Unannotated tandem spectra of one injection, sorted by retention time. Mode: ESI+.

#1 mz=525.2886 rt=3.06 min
[525.2885,100.0]
[184.8892,17.4]
[190.8969,16.4]
[480.3400,12.5]
[302.1503,11.0]
[250.8751,10.7]
[162.9057,10.4]
[151.0100,9.9]
[254.0874,9.7]
[252.8806,9.2]

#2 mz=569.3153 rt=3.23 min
[569.3140,100.0]
[184.8901,25.0]
[226.9579,18.2]
[369.2400,9.9]
[323.2517,9.7]
[273.8818,9.4]
[90.9824,9.0]
[289.1085,9.0]
[337.0337,8.7]
[324.9086,8.2]

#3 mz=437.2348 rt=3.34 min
[437.2369,100.0]
[184.8902,16.2]
[132.9996,9.2]
[353.2072,6.6]
[158.0770,6.5]
[220.0534,6.5]
[261.9127,6.5]
[384.1896,6.5]
[179.0567,6.3]
[301.0695,5.9]

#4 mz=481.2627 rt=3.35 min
[481.2649,100.0]
[172.0981,16.7]
[184.8903,11.9]
[302.0326,8.5]
[310.3526,8.4]
[191.0148,7.8]
[444.8393,7.4]
[465.1310,7.4]
[233.8753,7.1]
[197.0286,7.0]

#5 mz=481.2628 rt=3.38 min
[481.2638,100.0]
[406.8316,6.6]
[343.8262,6.4]
[415.8380,6.4]
[242.8535,6.2]
[254.1126,6.2]
[353.2596,6.1]
[216.9945,5.9]
[343.1078,5.9]
[437.8530,5.9]

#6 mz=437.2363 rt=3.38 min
[437.2350,100.0]
[184.8876,16.4]
[328.0082,11.5]
[224.0850,10.3]
[169.0529,10.0]
[46.0448,9.6]
[205.0240,9.6]
[434.3383,9.6]
[434.1258,9.3]
[172.9938,9.1]

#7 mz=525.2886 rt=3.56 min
[525.2888,100.0]
[213.0480,9.3]
[291.1878,9.0]
[245.0346,8.9]
[446.7327,8.7]
[387.3252,8.5]
[444.7099,8.1]
[238.8508,8.0]
[293.0360,8.0]
[259.8903,7.7]

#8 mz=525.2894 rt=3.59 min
[525.2925,100.0]
[184.8900,14.3]
[312.0573,10.4]
[77.9218,9.6]
[222.8965,9.3]
[443.0599,9.3]
[249.1107,8.3]
[325.2173,8.3]
[393.1526,8.3]
[301.1941,8.0]

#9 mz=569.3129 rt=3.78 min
[569.3158,100.0]
[567.2916,12.8]
[157.1385,11.2]
[162.9017,10.7]
[257.1412,10.2]
[225.1185,9.3]
[421.7973,9.3]
[270.1933,9.0]
[269.1324,8.8]
[280.8502,8.7]

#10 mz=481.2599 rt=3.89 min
[481.2608,100.0]
[254.0992,12.4]
[387.7502,9.9]
[389.7922,9.9]
[361.9932,9.6]
[479.2889,9.6]
[389.1489,9.3]
[177.0166,9.2]
[197.1231,9.0]
[285.0224,8.8]

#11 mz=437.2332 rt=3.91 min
[437.2374,100.0]
[172.0943,22.1]
[408.7167,11.7]
[171.0327,11.1]
[250.1159,11.0]
[341.8191,10.7]
[431.7047,10.4]
[298.8170,10.2]
[214.0725,10.0]
[257.9156,9.9]

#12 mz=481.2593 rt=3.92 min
[481.2603,100.0]
[271.0689,10.6]
[282.8853,10.0]
[172.1008,9.2]
[329.1781,7.7]
[347.4059,7.6]
[246.8930,7.4]
[251.2017,7.3]
[198.8710,7.1]
[130.0810,6.9]

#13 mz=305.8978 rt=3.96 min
[190.8706,100.0]
[172.8604,56.0]
[200.8633,25.2]
[208.8836,25.0]
[258.8936,24.7]
[218.8649,21.4]
[226.8916,21.2]
[166.9026,19.3]
[202.8759,18.6]
[290.1429,17.7]

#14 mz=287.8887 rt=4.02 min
[208.8829,100.0]
[190.8725,86.7]
[226.8932,46.8]
[219.8757,30.1]
[128.8708,29.8]
[171.8656,29.0]
[188.8714,27.7]
[172.8625,25.8]
[179.8817,24.5]
[203.8691,21.7]

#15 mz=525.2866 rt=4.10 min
[525.2867,100.0]
[417.2201,13.7]
[214.9985,12.8]
[296.1772,12.2]
[343.9578,11.1]
[485.2495,11.0]
[158.0781,10.8]
[363.8198,10.5]
[47.0741,10.4]
[202.9027,10.4]

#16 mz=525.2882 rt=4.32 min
[525.2896,100.0]
[250.9372,46.6]
[459.1409,26.7]
[214.9204,26.0]
[232.9310,24.7]
[474.8360,23.0]
[120.0799,21.7]
[167.0780,21.7]
[259.1385,21.0]
[110.0699,19.3]

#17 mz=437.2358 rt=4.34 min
[437.2349,100.0]
[129.1017,26.6]
[248.8976,24.4]
[214.9199,18.2]
[302.8391,17.5]
[110.0711,14.1]
[374.8575,14.1]
[257.8657,14.0]
[232.9315,13.7]
[219.0816,13.5]

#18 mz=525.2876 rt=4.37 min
[525.2869,100.0]
[214.9191,17.8]
[437.6985,17.1]
[444.9982,15.5]
[195.0746,15.0]
[110.0694,14.2]
[248.1555,14.2]
[155.0954,14.1]
[297.3077,13.4]
[137.0811,13.1]

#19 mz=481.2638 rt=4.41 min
[481.2627,100.0]
[214.9125,25.9]
[129.1030,20.3]
[248.8954,20.1]
[110.0701,12.5]
[160.0876,12.3]
[250.9380,12.3]
[169.1407,12.0]
[251.1632,11.9]
[265.9233,11.7]

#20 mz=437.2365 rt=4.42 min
[437.2356,100.0]
[129.1006,26.3]
[159.1017,18.1]
[166.0611,15.9]
[301.1625,13.5]
[112.0917,12.6]
[355.1373,12.6]
[110.0700,12.4]
[331.8497,12.4]
[383.1227,12.4]

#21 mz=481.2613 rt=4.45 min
[481.2619,100.0]
[110.0722,33.3]
[230.8907,31.7]
[192.9168,14.9]
[155.0913,12.9]
[418.8021,12.0]
[209.1114,11.8]
[297.2223,11.8]
[362.8545,11.8]
[394.7307,11.5]

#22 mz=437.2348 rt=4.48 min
[437.2347,100.0]
[130.1018,17.5]
[110.0712,17.2]
[174.9013,14.7]
[172.0968,14.1]
[129.1015,14.0]
[265.0196,12.2]
[293.1851,11.9]
[158.0943,11.2]
[287.8691,11.2]

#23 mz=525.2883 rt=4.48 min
[525.2877,100.0]
[110.0737,28.2]
[105.0361,22.5]
[130.1062,20.9]
[406.8310,20.6]
[129.1015,19.2]
[357.8318,18.3]
[250.9417,18.1]
[124.9235,16.0]
[205.1120,16.0]

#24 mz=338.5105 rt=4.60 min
[110.0702,100.0]
[271.0739,64.1]
[130.0861,35.7]
[244.1673,32.2]
[217.1318,29.4]
[147.1128,28.2]
[155.0913,25.4]
[269.0556,23.4]
[297.0536,23.4]
[231.1262,23.0]

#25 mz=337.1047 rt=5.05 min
[271.0711,100.0]
[110.0714,52.9]
[245.0216,43.1]
[227.0093,31.2]
[315.0622,31.0]
[208.9988,30.8]
[303.1282,29.2]
[130.0857,28.3]
[129.1025,26.6]
[217.1349,25.0]

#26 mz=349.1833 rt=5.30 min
[349.1844,100.0]
[285.0892,46.1]
[129.1047,35.6]
[281.0537,30.2]
[137.0696,23.9]
[283.0869,22.6]
[267.0783,22.0]
[110.0710,20.9]
[174.0622,20.3]
[308.8173,16.4]

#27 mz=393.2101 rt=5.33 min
[393.2095,100.0]
[149.0252,11.6]
[329.1733,11.1]
[311.1653,10.6]
[327.1620,10.1]
[330.1818,10.1]
[169.1048,9.6]
[280.0971,9.4]
[197.1277,9.2]
[267.0745,8.4]

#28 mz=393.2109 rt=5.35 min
[393.2103,100.0]
[327.1614,10.8]
[329.1790,9.0]
[309.1550,7.9]
[347.1848,7.9]
[329.0834,7.1]
[213.0221,6.9]
[311.1633,6.4]
[197.1256,6.0]
[285.0883,5.9]

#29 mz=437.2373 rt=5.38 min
[437.2380,100.0]
[172.0944,2.6]
[209.0935,2.5]
[212.0892,2.2]
[128.0710,2.1]
[197.1302,2.1]
[409.6564,2.1]
[320.8699,2.1]
[130.0683,2.0]
[241.0869,2.0]

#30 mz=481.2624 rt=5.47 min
[481.2606,100.0]
[172.1018,10.7]
[129.1003,10.2]
[120.0818,9.9]
[268.1099,7.9]
[254.1017,7.8]
[416.2520,7.0]
[443.0306,6.9]
[394.8453,6.8]
[156.8887,6.7]

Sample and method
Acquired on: maXis
Run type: blank
Dataset: Cave Bacteria Metabolic Profiling
Tags: Cave Bacteria
